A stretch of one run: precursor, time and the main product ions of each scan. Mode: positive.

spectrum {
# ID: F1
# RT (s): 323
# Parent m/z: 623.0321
#m/z  Intensität
331.9433  134
393.9630  265
413.9708  153
415.9658  135
455.9819  209
475.9893  239
477.9856  387
540.0036  1000
558.0150  336
623.0316  815
}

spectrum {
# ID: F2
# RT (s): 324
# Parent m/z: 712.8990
#m/z  Intensität
86.0633  272
201.1054  256
229.1002  276
231.0626  1000
232.0627  206
258.0928  319
286.1242  187
302.1040  428
399.1241  209
417.1355  519
}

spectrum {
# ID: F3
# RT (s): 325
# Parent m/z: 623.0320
#m/z  Intensität
331.9439  119
393.9632  278
413.9698  170
415.9657  150
455.9827  217
475.9888  251
477.9852  408
540.0038  1000
558.0151  359
623.0320  831
}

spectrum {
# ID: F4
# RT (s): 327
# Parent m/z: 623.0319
#m/z  Intensität
331.9441  132
393.9630  243
413.9708  166
415.9654  139
455.9831  197
475.9887  214
477.9853  382
540.0040  1000
558.0151  326
623.0322  813
}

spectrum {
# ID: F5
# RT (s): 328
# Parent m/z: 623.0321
#m/z  Intensität
331.9443  136
393.9630  233
413.9714  143
415.9662  148
455.9823  195
475.9897  241
477.9853  374
540.0036  1000
558.0151  316
623.0317  849
}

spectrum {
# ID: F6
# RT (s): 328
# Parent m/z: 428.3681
#m/z  Intensität
109.0732  36
123.0912  39
309.2671  1000
310.2713  181
428.3697  93
}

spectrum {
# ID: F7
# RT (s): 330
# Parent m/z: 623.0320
#m/z  Intensität
331.9437  129
393.9639  237
413.9713  150
415.9666  150
455.9834  215
475.9904  233
477.9849  387
540.0043  1000
558.0153  339
623.0321  864
}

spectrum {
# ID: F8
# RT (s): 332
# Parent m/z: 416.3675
#m/z  Intensität
283.2495  520
284.2552  169
297.2662  1000
298.2692  232
299.2679  32
416.3684  88
}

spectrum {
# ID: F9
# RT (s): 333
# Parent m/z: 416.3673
#m/z  Intensität
84.0485  20
95.0541  21
283.2507  955
284.2518  153
285.2601  22
297.2664  1000
298.2710  166
416.3637  93
}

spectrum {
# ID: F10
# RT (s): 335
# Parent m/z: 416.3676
#m/z  Intensität
283.2499  903
284.2545  137
297.2660  1000
298.2707  151
299.2776  31
416.3680  124
}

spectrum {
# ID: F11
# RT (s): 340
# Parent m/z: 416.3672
#m/z  Intensität
88.0430  39
114.0629  94
132.0756  685
133.0794  68
150.0881  83
251.0293  36
311.2830  1000
312.2868  249
313.2881  28
416.3654  177
}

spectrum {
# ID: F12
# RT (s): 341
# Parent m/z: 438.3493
#m/z  Intensität
86.0280  46
132.0757  578
133.0760  44
438.3509  1000
}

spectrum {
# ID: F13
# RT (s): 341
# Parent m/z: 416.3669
#m/z  Intensität
70.0301  24
88.0432  39
114.0627  83
132.0754  749
133.0793  50
150.0886  95
251.0291  47
311.2831  1000
312.2873  249
416.3676  165
}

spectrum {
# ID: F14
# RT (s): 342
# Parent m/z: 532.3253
#m/z  Intensität
102.0605  93
251.0299  152
307.0972  245
311.2828  1000
312.2845  280
313.2908  47
363.1635  463
408.3394  80
419.2264  86
532.3240  227
}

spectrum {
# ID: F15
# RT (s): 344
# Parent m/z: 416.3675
#m/z  Intensität
88.0431  51
114.0632  105
132.0755  810
133.0786  68
150.0883  87
251.0288  48
311.2832  1000
312.2856  320
313.2895  33
416.3663  248
}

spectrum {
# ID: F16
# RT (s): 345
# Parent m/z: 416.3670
#m/z  Intensität
70.0297  26
88.0425  57
114.0623  127
132.0753  817
133.0779  67
150.0886  81
311.2828  1000
312.2856  252
313.2886  32
416.3664  197
}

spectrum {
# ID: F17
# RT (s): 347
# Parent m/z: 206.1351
#m/z  Intensität
79.0198  101
95.0171  23
103.0238  159
105.0397  1000
106.0428  43
150.0402  20
}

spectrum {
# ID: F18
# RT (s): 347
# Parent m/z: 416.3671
#m/z  Intensität
84.0497  37
88.0463  33
114.0623  102
132.0754  796
133.0793  54
150.0882  125
311.2833  1000
312.2858  221
313.2902  47
416.3687  157
}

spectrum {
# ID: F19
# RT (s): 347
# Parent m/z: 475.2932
#m/z  Intensität
251.0313  1000
252.0356  136
269.0425  30
299.0490  28
307.0968  900
308.1011  239
309.1042  28
363.1635  643
364.1655  177
420.2310  29
}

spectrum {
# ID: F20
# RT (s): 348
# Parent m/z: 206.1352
#m/z  Intensität
79.0205  140
103.0232  206
105.0396  1000
106.0423  97
124.0598  29
}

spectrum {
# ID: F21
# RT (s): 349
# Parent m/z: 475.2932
#m/z  Intensität
251.0314  1000
252.0343  144
253.0364  21
269.0442  38
307.0974  896
308.1004  170
363.1626  663
364.1665  182
419.2363  38
}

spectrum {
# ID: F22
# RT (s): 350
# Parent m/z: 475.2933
#m/z  Intensität
251.0310  1000
252.0346  141
253.0387  21
307.0976  892
308.1014  188
309.1037  25
363.1614  585
364.1675  170
365.1684  22
419.2260  27
}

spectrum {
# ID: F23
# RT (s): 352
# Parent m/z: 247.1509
#m/z  Intensität
98.0310  60
107.0306  48
120.0523  121
124.0600  1000
148.0612  84
149.0566  40
154.0486  154
165.0923  68
172.0916  56
}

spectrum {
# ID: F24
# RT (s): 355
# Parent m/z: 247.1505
#m/z  Intensität
98.0305  80
120.0529  295
124.0591  1000
125.0631  55
130.9791  41
148.0619  170
154.0491  214
165.0883  55
}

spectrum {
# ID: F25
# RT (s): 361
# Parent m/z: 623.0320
#m/z  Intensität
331.9433  141
393.9635  218
413.9699  174
415.9655  144
455.9810  221
475.9894  246
477.9854  420
540.0030  1000
558.0153  340
623.0308  882
}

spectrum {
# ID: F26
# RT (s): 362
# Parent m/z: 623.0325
#m/z  Intensität
331.9430  129
393.9632  229
413.9714  165
415.9660  137
455.9832  204
475.9896  263
477.9850  365
540.0045  1000
558.0156  336
623.0322  836
}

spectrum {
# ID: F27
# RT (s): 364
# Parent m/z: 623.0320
#m/z  Intensität
331.9428  146
393.9628  247
413.9702  164
415.9661  167
455.9832  244
475.9897  247
477.9852  429
540.0041  1000
558.0153  325
623.0320  790
}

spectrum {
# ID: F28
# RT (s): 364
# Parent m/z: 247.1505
#m/z  Intensität
83.0274  52
98.0284  127
107.0295  128
120.0532  225
124.0599  1000
148.0630  236
149.0605  53
153.0421  46
154.0496  154
165.0899  97
}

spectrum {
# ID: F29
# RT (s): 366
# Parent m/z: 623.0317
#m/z  Intensität
331.9445  134
393.9646  249
413.9704  165
415.9657  136
455.9831  197
475.9896  238
477.9845  359
540.0035  1000
558.0151  345
623.0319  799
}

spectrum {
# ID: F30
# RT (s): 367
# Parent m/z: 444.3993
#m/z  Intensität
311.2827  1000
312.2847  321
325.2984  55
444.3975  126
}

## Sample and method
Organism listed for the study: Skin microbe isolates
MS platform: impact HD
Run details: setting: human skin isolate; medium: TSB; extract: SPE HLB, 100% MeOH elution; material: culture extract of skin isolate
Dataset: Human Skin Microbiome Isolates
Repository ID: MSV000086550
